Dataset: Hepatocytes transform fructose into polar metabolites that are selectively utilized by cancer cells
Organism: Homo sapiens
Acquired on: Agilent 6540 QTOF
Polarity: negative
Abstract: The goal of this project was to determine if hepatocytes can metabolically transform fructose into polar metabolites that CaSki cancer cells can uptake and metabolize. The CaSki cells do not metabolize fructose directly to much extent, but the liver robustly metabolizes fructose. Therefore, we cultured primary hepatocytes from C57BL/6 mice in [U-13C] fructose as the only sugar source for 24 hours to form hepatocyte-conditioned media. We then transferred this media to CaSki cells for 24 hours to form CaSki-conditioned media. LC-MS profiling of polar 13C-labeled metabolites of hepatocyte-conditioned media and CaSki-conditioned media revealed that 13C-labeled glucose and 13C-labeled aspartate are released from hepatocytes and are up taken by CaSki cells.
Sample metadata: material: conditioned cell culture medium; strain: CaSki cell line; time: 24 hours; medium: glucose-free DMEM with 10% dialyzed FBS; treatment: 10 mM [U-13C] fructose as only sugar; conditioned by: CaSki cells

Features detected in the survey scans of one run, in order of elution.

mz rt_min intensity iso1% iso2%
98.967 14.26 5.7e2 - -
338.976 14.27 1.7e3 - -
328.905 14.27 1.0e3 - -
171.000 14.27 7.5e2 - -
242.988 14.27 5.6e2 - -
461.257 14.29 5.5e2 - -
168.992 14.31 7.5e2 - -
161.009 14.31 7.4e2 - -
340.986 14.31 5.5e2 86 -
280.990 14.32 1.1e3 - -
120.996 14.32 7.3e2 - -
346.868 14.34 9.0e2 - -
160.952 14.34 5.6e2 - -
351.816 14.36 1.2e3 - -
562.883 14.36 6.8e2 - -
683.275 14.37 7.0e2 - -
255.239 14.39 1.3e3 - -
150.996 14.39 6.2e2 - -
140.985 14.41 9.6e2 - -
315.853 14.41 9.2e2 - -
514.943 14.41 7.9e2 - -
328.910 14.42 1.1e3 - -
200.957 14.42 1.1e3 - -
282.987 14.42 7.4e2 - -
226.990 14.44 8.9e2 - -
330.907 14.46 7.4e2 - -
518.272 14.46 6.9e2 - -
230.988 14.47 1.1e3 - -
180.999 14.47 6.1e2 - -
214.942 14.47 6.1e2 - -
182.999 14.47 5.5e2 - -
90.972 14.49 7.0e2 - -
936.869 14.49 6.0e2 - -
225.009 14.51 1.3e3 - -
490.973 14.52 1.3e3 - -
352.316 14.52 5.9e2 - -
225.005 14.54 1.4e3 - -
982.004 14.54 7.4e2 - -
269.002 14.54 6.8e2 - -
160.948 14.54 6.1e2 - -
352.933 14.56 1.1e3 - -
281.937 14.56 5.5e2 - -
440.981 14.56 5.4e2 - -
726.809 14.57 8.9e2 - -
900.799 14.57 8.8e2 - -
290.993 14.57 6.4e2 - -
60.994 14.59 6.5e2 - -
173.006 14.61 7.2e2 - -
180.993 14.61 6.4e2 - -
168.991 14.61 6.1e2 - -
314.965 14.62 5.4e2 - -
490.968 14.64 1.3e3 - -
372.903 14.64 1.2e3 - -
527.892 14.64 8.0e2 - -
352.319 14.64 6.0e2 - -
350.319 14.66 1.4e3 - -
488.970 14.66 7.9e2 - -
292.949 14.66 6.7e2 - -
222.995 14.66 6.2e2 - -
149.008 14.67 7.4e2 - -
230.992 14.69 1.1e3 - -
117.017 14.69 1.1e3 - -
283.266 14.69 8.6e2 - -
239.984 14.69 7.7e2 - -
703.635 14.71 9.7e2 - -
178.011 14.71 8.5e2 - -
160.951 14.71 7.8e2 - -
112.986 14.71 6.7e2 - -
98.964 14.71 5.9e2 - -
194.929 14.72 1.4e3 - -
488.963 14.72 6.1e2 - -
196.944 14.74 1.7e3 - -
123.904 14.74 1.3e3 - -
372.905 14.74 1.2e3 - -
125.902 14.74 7.6e2 - -
147.032 14.74 7.3e2 - -
253.998 14.74 6.5e2 - -
194.990 14.76 1.3e3 - -
614.934 14.76 7.0e2 - -
590.823 14.77 1.6e3 - -
255.235 14.77 1.6e3 - -
414.860 14.77 7.7e2 - -
117.956 14.77 6.4e2 - -
340.994 14.77 5.9e2 - -
357.029 14.79 1.2e3 - -
290.997 14.79 6.5e2 - -
114.936 14.79 5.6e2 - -
245.881 14.81 9.8e2 - -
288.905 14.81 7.7e2 - -
171.000 14.82 6.5e2 - -
501.153 14.82 6.2e2 - -
193.023 14.84 1.4e3 - -
388.973 14.84 1.4e3 - -
352.941 14.84 1.2e3 - -
280.993 14.84 1.1e3 - -
564.936 14.84 8.2e2 - -
160.945 14.84 6.2e2 - -
388.969 14.86 1.3e3 - -
95.981 14.86 9.5e2 - -
514.939 14.86 7.4e2 - -
330.912 14.86 6.7e2 - -
144.978 14.87 1.6e3 - -
234.930 14.87 1.4e3 - -
683.272 14.87 6.8e2 - -
266.972 14.87 6.4e2 - -
352.316 14.87 6.1e2 - -
98.965 14.87 5.5e2 - -
280.988 14.89 1.0e3 - -
352.932 14.91 1.3e3 - -
528.887 14.91 6.5e2 - -
212.915 14.91 5.9e2 - -
878.821 14.91 5.5e2 - -
329.034 14.92 1.4e3 - -
125.900 14.92 7.1e2 - -
290.993 14.92 6.5e2 - -
105.938 14.94 1.3e3 - -
448.896 14.94 1.2e3 - -
283.265 14.94 6.9e2 - -
902.776 14.94 5.9e2 - -
392.880 14.96 1.4e3 - -
550.838 14.96 8.8e2 - -
329.029 14.96 8.7e2 - -
341.308 14.96 5.5e2 - -
218.996 14.96 5.4e2 - -
117.016 14.97 9.6e2 - -
726.802 14.99 1.0e3 - -
374.877 15.01 6.6e2 - -
348.870 15.01 5.5e2 - -
564.938 15.02 7.6e2 - -
170.996 15.02 7.4e2 - -
117.958 15.02 5.9e2 - -
430.297 15.04 1.1e3 - -
112.941 15.04 9.2e2 - -
239.981 15.04 5.7e2 - -
158.995 15.06 1.4e3 - -
230.992 15.06 1.0e3 - -
351.815 15.06 7.7e2 - -
120.995 15.06 6.7e2 - -
494.973 15.06 6.0e2 - -
242.987 15.06 5.7e2 - -
153.071 15.07 5.5e2 - -
284.993 15.07 5.5e2 - -
488.968 15.09 7.5e2 - -
242.981 15.09 6.2e2 - -
119.001 15.11 7.4e2 - -
149.012 15.11 6.7e2 - -
210.986 15.11 6.5e2 - -
428.966 15.11 6.1e2 - -
103.003 15.12 9.5e2 - -
253.001 15.14 1.5e3 - -
514.937 15.14 5.5e2 - -
129.017 15.16 7.1e2 - -
158.995 15.19 1.3e3 - -
280.987 15.19 9.7e2 - -
268.995 15.19 7.1e2 - -
107.936 15.19 6.7e2 - -
104.000 15.19 6.4e2 - -
147.035 15.19 5.9e2 - -
225.006 15.19 5.7e2 - -
111.008 15.21 1.0e3 - -
200.955 15.22 1.0e3 - -
346.870 15.22 9.0e2 - -
120.998 15.22 6.9e2 - -
564.848 15.22 5.6e2 - -
193.028 15.24 1.5e3 - -
144.979 15.24 1.2e3 - -
173.009 15.24 9.8e2 - -
282.989 15.24 8.9e2 - -
196.869 15.24 6.0e2 - -
125.903 15.25 7.1e2 - -
358.911 15.25 7.0e2 - -
848.959 15.25 6.6e2 - -
178.012 15.25 6.4e2 - -
166.985 15.25 6.2e2 - -
294.180 15.25 6.0e2 - -
234.930 15.27 1.6e3 - -
280.993 15.27 9.0e2 - -
351.810 15.27 8.3e2 - -
128.036 15.27 6.8e2 - -
255.235 15.30 1.3e3 - -
147.031 15.30 7.5e2 - -
564.839 15.32 5.5e2 - -
490.964 15.34 1.2e3 - -
161.008 15.34 5.4e2 - -
252.937 15.35 1.1e3 - -
290.992 15.35 6.4e2 - -
351.819 15.35 6.0e2 67 -
230.988 15.37 1.0e3 - -
111.011 15.37 1.0e3 - -
60.994 15.39 1.0e3 - -
1024.918 15.39 7.7e2 - -
338.970 15.40 1.3e3 - -
118.998 15.40 7.3e2 - -
112.984 15.40 6.5e2 - -
283.270 15.42 7.8e2 - -
208.022 15.42 6.7e2 - -
239.987 15.42 5.9e2 - -
430.295 15.44 8.9e2 - -
312.988 15.44 7.2e2 - -
170.997 15.45 7.2e2 - -
210.989 15.45 5.6e2 - -
140.984 15.47 1.1e3 - -
194.871 15.47 6.2e2 - -
346.813 15.49 6.4e2 - -
683.282 15.49 5.5e2 - -
58.030 15.50 8.6e2 - -
283.266 15.50 8.2e2 - -
173.006 15.50 7.7e2 - -
98.965 15.50 6.2e2 - -
280.990 15.52 1.1e3 - -
288.904 15.52 5.5e2 - -
352.927 15.54 1.3e3 - -
160.952 15.54 5.7e2 - -
193.024 15.55 1.1e3 - -
115.004 15.55 8.1e2 - -
346.868 15.55 6.6e2 - -
178.008 15.55 6.1e2 - -
348.872 15.57 6.7e2 - -
220.922 15.57 5.8e2 - -
338.976 15.59 1.4e3 - -
240.997 15.59 1.0e3 - -
149.008 15.59 8.6e2 - -
448.891 15.60 1.2e3 - -
527.894 15.60 8.0e2 - -
564.845 15.60 6.1e2 - -
117.956 15.60 5.7e2 - -
90.972 15.64 7.3e2 - -
315.854 15.64 6.1e2 - -
501.153 15.65 6.0e2 - -
194.931 15.67 1.2e3 - -
230.991 15.67 1.0e3 - -
160.950 15.67 5.8e2 - -
614.936 15.67 5.5e2 - -
166.982 15.69 5.6e2 - -
438.976 15.70 9.3e2 - -
900.808 15.70 6.3e2 - -
210.992 15.70 5.8e2 - -
338.907 15.70 5.6e2 - -
726.803 15.72 1.1e3 - -
149.011 15.72 9.1e2 - -
290.994 15.72 6.8e2 - -
238.921 15.74 9.1e2 - -
245.879 15.74 7.4e2 - -
104.001 15.74 6.2e2 - -
367.990 15.74 5.6e2 - -
196.939 15.75 1.4e3 - -
703.635 15.75 7.5e2 - -
252.938 15.77 8.0e2 - -
528.892 15.77 7.0e2 - -
270.988 15.77 6.0e2 - -
338.973 15.79 1.8e3 - -
900.803 15.79 6.2e2 - -
252.999 15.79 5.4e2 - -
283.269 15.80 7.7e2 - -
87.005 15.80 5.4e2 - -
170.998 15.82 8.7e2 - -
564.933 15.82 7.8e2 - -
150.998 15.82 7.0e2 - -
180.994 15.82 5.6e2 - -
352.927 15.84 1.3e3 - -
173.107 15.84 1.1e3 - -
288.902 15.84 9.1e2 - -
351.816 15.84 7.5e2 - -
87.010 15.84 6.7e2 - -
269.997 15.84 6.2e2 - -
430.293 15.85 7.4e2 - -
514.941 15.87 8.9e2 - -
103.004 15.87 8.9e2 - -
200.958 15.87 8.7e2 - -
902.772 15.87 5.8e2 - -
158.995 15.89 1.5e3 - -
245.883 15.89 7.8e2 - -
196.941 15.92 1.7e3 - -
328.908 15.94 1.2e3 - -
527.894 15.94 6.1e2 - -
348.869 15.94 5.8e2 - -
330.914 15.94 5.6e2 - -
125.900 15.95 8.5e2 - -
351.927 15.97 1.5e3 - -
342.308 15.97 1.2e3 - -
438.969 15.97 1.2e3 - -
212.978 15.97 5.7e2 - -
196.868 15.97 5.5e2 - -
191.136 15.99 1.5e3 - -
936.868 15.99 6.2e2 - -
105.939 16.00 1.2e3 - -
330.906 16.00 8.4e2 - -
283.266 16.00 8.3e2 - -
200.955 16.02 1.1e3 - -
372.908 16.02 8.8e2 - -
115.005 16.02 8.2e2 - -
178.009 16.02 5.9e2 - -
60.997 16.02 5.7e2 - -
193.025 16.04 1.2e3 - -
322.986 16.05 6.0e2 - -
338.977 16.07 1.8e3 - -
324.983 16.07 1.7e3 - -
430.289 16.07 8.8e2 - -
448.895 16.09 1.1e3 - -
252.938 16.10 9.5e2 - -
147.033 16.10 7.0e2 - -
95.984 16.12 8.8e2 - -
314.970 16.12 6.1e2 - -
166.982 16.12 5.7e2 - -
194.930 16.14 1.3e3 - -
374.876 16.14 8.2e2 - -
230.987 16.15 1.2e3 - -
550.837 16.17 9.0e2 - -
527.893 16.17 8.3e2 - -
223.000 16.17 6.9e2 - -
234.932 16.19 1.6e3 - -
330.910 16.19 7.5e2 - -
256.937 16.19 6.5e2 - -
210.985 16.20 5.7e2 - -
444.977 16.22 1.0e3 - -
245.882 16.22 8.5e2 - -
328.908 16.24 1.2e3 - -
372.902 16.24 9.6e2 - -
140.984 16.25 1.2e3 - -
358.907 16.25 6.8e2 - -
288.905 16.25 6.0e2 - -
117.956 16.25 5.5e2 - -
111.010 16.27 7.0e2 - -
330.906 16.29 5.9e2 - -
144.982 16.30 1.1e3 - -
240.996 16.30 8.6e2 - -
95.981 16.30 8.3e2 - -
346.865 16.30 7.4e2 - -
200.957 16.32 1.1e3 - -
562.877 16.32 1.1e3 - -
105.938 16.34 1.1e3 - -
579.802 16.34 6.5e2 - -
112.939 16.35 1.4e3 - -
149.012 16.35 8.0e2 - -
253.002 16.35 6.7e2 - -
490.967 16.37 1.3e3 - -
372.908 16.37 7.2e2 - -
290.993 16.37 6.2e2 - -
550.841 16.39 8.3e2 - -
374.880 16.40 9.4e2 - -
160.948 16.40 7.1e2 - -
342.309 16.42 1.4e3 - -
550.835 16.42 7.9e2 - -
444.977 16.42 7.8e2 - -
180.993 16.42 6.0e2 - -
194.990 16.45 1.5e3 - -
280.987 16.45 1.1e3 - -
252.938 16.45 8.1e2 - -
118.997 16.45 7.8e2 - -
129.017 16.47 6.0e2 - -
274.894 16.49 1.9e3 - -
564.934 16.49 7.5e2 - -
256.942 16.49 5.6e2 - -
252.994 16.49 5.5e2 - -
90.975 16.50 6.2e2 - -
230.991 16.52 1.0e3 - -
111.009 16.52 8.8e2 - -
107.933 16.54 7.7e2 - -
900.794 16.54 6.5e2 - -
128.036 16.54 5.8e2 - -
438.968 16.55 1.0e3 - -
527.896 16.55 6.6e2 - -
488.972 16.55 6.5e2 - -
147.032 16.57 5.4e2 - -
403.836 16.59 1.5e3 - -
191.135 16.59 1.4e3 - -
252.937 16.59 9.7e2 - -
488.966 16.59 8.8e2 - -
346.867 16.59 7.3e2 - -
193.026 16.62 1.0e3 - -
351.813 16.62 8.6e2 - -
194.932 16.64 1.1e3 - -
374.882 16.64 8.9e2 - -
112.986 16.64 7.2e2 - -
372.900 16.64 6.8e2 - -
84.010 16.64 5.4e2 - -
111.007 16.65 9.4e2 - -
294.182 16.65 7.4e2 - -
394.982 16.67 1.9e3 - -
528.891 16.67 6.6e2 - -
220.990 16.67 5.7e2 - -
612.766 16.67 5.6e2 - -
149.010 16.69 9.9e2 - -
140.983 16.69 9.8e2 - -
117.017 16.69 6.7e2 - -
438.972 16.70 1.1e3 - -
245.881 16.70 7.1e2 - -
173.004 16.70 6.6e2 - -
352.931 16.72 1.1e3 - -
490.969 16.74 1.4e3 - -
60.993 16.74 8.5e2 - -
238.925 16.74 7.3e2 - -
514.940 16.74 6.5e2 - -
222.991 16.77 5.8e2 - -
564.842 16.77 5.8e2 - -
104.000 16.77 5.4e2 - -
144.978 16.79 1.4e3 - -
255.238 16.79 1.3e3 - -
125.902 16.79 9.7e2 - -
351.815 16.79 6.9e2 - -
